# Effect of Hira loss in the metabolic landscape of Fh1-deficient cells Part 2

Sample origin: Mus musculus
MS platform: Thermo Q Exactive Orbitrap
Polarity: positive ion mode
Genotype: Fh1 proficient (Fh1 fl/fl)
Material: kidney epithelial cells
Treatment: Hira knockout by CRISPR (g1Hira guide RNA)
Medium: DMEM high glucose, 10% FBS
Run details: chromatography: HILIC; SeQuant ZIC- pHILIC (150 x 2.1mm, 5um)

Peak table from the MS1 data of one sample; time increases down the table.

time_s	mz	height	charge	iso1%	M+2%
748	122.071	3.5e5	-	-	-
748	460.824	3.1e5	-	-	-
748	814.148	1.9e5	-	-	-
748	720.364	1.2e5	-	-	-
748	218.943	1.2e5	-	-	-
748	549.287	1.1e5	-	-	-
748	436.866	1.1e5	-	-	-
748	414.897	9.7e4	-	-	-
748	304.161	9.3e4	-	-	-
749	618.449	5.6e5	-	-	-
749	705.795	4.0e5	-	-	-
749	414.884	3.7e5	-	-	-
749	823.595	2.8e5	-	-	-
749	158.081	1.7e5	-	-	-
749	373.911	9.6e4	-	-	-
750	618.574	3.4e5	-	-	-
752	258.662	5.9e5	2	30	-
752	430.862	2.0e5	-	-	-
752	620.073	1.4e5	-	-	-
752	338.902	1.2e5	-	-	-
752	708.367	1.2e5	-	-	-
752	183.975	1.0e5	-	-	-
753	706.369	8.6e5	-	-	-
753	358.876	2.5e5	-	-	-
753	260.197	1.9e5	-	-	-
753	746.300	1.1e5	-	-	-
753	618.824	1.1e5	-	-	-
754	618.324	9.6e5	-	-	-
754	240.925	2.4e5	-	-	-
754	332.185	1.9e5	-	-	-
754	262.907	1.4e5	-	-	-
756	261.037	3.2e5	-	-	-
756	213.048	2.7e5	-	-	-
756	134.045	2.3e5	-	-	-
757	142.948	5.1e5	-	-	-
757	243.026	4.3e5	-	-	-
757	283.019	4.0e5	-	-	-
757	330.073	2.3e5	-	-	-
757	313.029	1.8e5	-	-	-
757	484.116	1.2e5	-	-	-
757	549.510	1.1e5	-	-	-
757	237.016	9.8e4	-	-	-
758	823.427	2.1e5	-	-	-
758	830.947	1.1e5	-	-	-
759	618.699	1.3e5	-	-	-
759	219.005	1.2e5	-	-	-
759	262.144	9.4e4	-	-	-
761	273.037	2.6e5	-	-	-
761	831.113	2.3e5	-	-	-
762	687.021	1.8e5	-	-	-
763	291.130	6.2e5	-	-	-
763	706.655	3.1e5	-	-	-
763	502.986	1.7e5	-	-	-
763	426.991	1.6e5	-	-	-
763	343.211	1.2e5	-	-	-
764	403.232	9.7e5	-	-	-
764	665.039	5.3e5	1	20	-
764	567.062	4.8e5	-	-	-
764	611.026	2.8e5	-	-	-
764	228.123	2.4e5	-	-	-
764	823.928	2.4e5	-	-	-
764	305.159	1.7e5	-	-	-
764	212.182	1.6e5	-	-	-
764	809.011	1.6e5	-	-	-
764	484.276	1.2e5	-	-	-
766	288.253	4.2e5	1	23	-
766	824.096	1.9e5	-	-	-
766	259.154	1.1e5	-	-	-
766	500.023	1.1e5	-	-	-
766	549.399	1.1e5	-	-	-
766	184.082	9.7e4	-	-	-
767	205.155	4.6e5	-	-	-
767	752.071	2.9e5	-	-	-
767	313.176	2.8e5	-	-	-
767	830.779	1.3e5	-	-	-
768	706.798	2.0e5	-	-	-
768	774.052	1.0e5	-	-	-
769	207.998	8.0e5	-	-	-
771	134.045	4.6e5	-	-	-
771	177.051	4.6e5	-	-	-
771	710.220	2.9e5	-	-	-
771	88.039	1.7e5	-	-	-
771	397.165	1.0e5	-	-	-
772	327.596	6.0e5	2	21	-
772	364.065	2.1e5	-	-	-
772	86.096	1.3e5	-	-	-
772	449.077	1.2e5	-	-	-
773	212.112	3.3e5	-	-	-
773	693.011	2.1e5	-	-	-
773	621.318	1.7e5	-	-	-
773	538.083	1.4e5	-	-	-
773	710.506	1.2e5	-	-	-
774	725.925	3.7e5	-	-	-
774	621.192	3.7e5	-	-	-
774	605.979	2.9e5	-	-	-
774	206.152	2.3e5	-	-	-
774	828.255	1.4e5	-	-	-
774	621.694	1.3e5	-	-	-
774	168.069	1.3e5	-	-	-
774	320.243	1.0e5	-	-	-
776	827.921	1.9e5	-	-	-
776	703.955	9.8e4	-	-	-
776	854.121	9.6e4	-	-	-
777	570.999	5.4e5	1	31	22
777	525.029	4.0e5	-	-	-
777	621.443	2.2e5	-	-	-
777	710.363	1.8e5	-	-	-
777	620.072	1.3e5	-	-	-
777	620.322	1.3e5	-	-	-
777	394.189	1.2e5	-	-	-
777	779.519	1.0e5	-	-	-
778	247.094	9.7e5	-	-	-
778	212.106	7.6e5	-	-	-
778	529.969	3.3e5	1	51	-
778	212.072	1.5e5	-	-	-
778	830.864	1.3e5	-	-	-
778	395.161	1.3e5	-	-	-
778	559.158	1.2e5	-	-	-
778	610.184	9.4e4	-	-	-
778	252.188	9.4e4	-	-	-
780	213.094	6.5e5	-	-	-
780	212.103	5.8e5	-	-	-
780	400.244	5.3e5	-	-	-
780	261.037	3.8e5	-	-	-
780	212.063	3.7e5	-	-	-
780	225.016	3.1e5	-	-	-
780	709.791	3.1e5	-	-	-
780	243.026	3.1e5	-	-	-
780	627.947	2.8e5	-	-	-
780	709.647	2.2e5	-	-	-
780	207.005	1.4e5	-	-	-
780	828.088	1.4e5	-	-	-
780	508.041	1.4e5	-	-	-
780	726.926	1.1e5	-	-	-
781	98.984	8.6e5	-	-	-
781	283.019	3.8e5	-	-	-
781	744.082	3.5e5	-	-	-
781	383.217	3.2e5	-	-	-
781	710.077	3.2e5	-	-	-
781	212.010	2.9e5	-	-	-
781	127.039	2.9e5	-	-	-
781	278.063	2.8e5	-	-	-
781	768.032	2.8e5	-	-	-
781	212.058	2.3e5	-	-	-
781	270.148	2.0e5	-	-	-
781	530.989	1.6e5	-	-	-
781	361.222	1.5e5	-	-	-
781	347.149	1.5e5	-	-	-
782	442.146	2.8e5	-	-	-
782	375.114	1.6e5	-	-	-
782	248.097	1.5e5	-	-	-
782	790.014	1.3e5	-	-	-
782	747.909	1.2e5	-	-	-
782	212.069	1.2e5	-	-	-
782	198.185	9.9e4	-	-	-
782	151.032	9.6e4	-	-	-
783	277.103	3.2e5	-	-	-
783	719.090	2.5e5	-	-	-
783	519.179	1.5e5	-	-	-
783	401.247	1.4e5	-	-	-
783	458.181	1.2e5	-	-	-
783	830.777	1.1e5	-	-	-
783	252.003	1.0e5	-	-	-
785	709.934	3.3e5	-	-	-
785	831.362	9.9e4	-	-	-
785	531.970	9.2e4	-	-	-
786	212.127	3.9e5	-	-	-
786	175.144	3.3e5	-	-	-
786	551.967	1.3e5	-	-	-
786	172.060	1.1e5	-	-	-
787	305.098	3.5e5	-	-	-
787	212.109	3.3e5	-	-	-
787	360.140	9.3e4	-	-	-
788	88.076	6.9e5	-	-	-
788	224.128	1.5e5	-	-	-
790	212.181	2.1e5	-	-	-
790	649.943	9.9e4	-	-	-
791	212.043	9.4e4	-	-	-
792	212.078	2.4e5	-	-	-
793	358.876	1.0e5	-	-	-
795	404.025	7.1e5	1	11	-
795	340.081	1.1e5	-	-	-
795	621.443	9.8e4	-	-	-
797	426.007	1.8e5	-	-	-
798	714.392	2.0e5	-	-	-
800	212.128	2.9e5	-	-	-
800	240.925	1.3e5	-	-	-
801	375.224	1.9e5	-	-	-
801	212.133	1.1e5	-	-	-
802	307.083	6.8e5	2	20	-
802	635.141	3.0e5	1	27	-
802	188.115	2.3e5	-	-	-
802	212.071	1.1e5	-	-	-
803	98.984	7.0e5	-	-	-
803	746.098	5.9e5	1	30	-
803	779.883	2.0e5	-	-	-
803	659.980	2.0e5	-	-	-
803	212.112	1.6e5	-	-	-
805	714.642	7.2e5	-	-	-
805	277.103	3.9e5	-	-	-
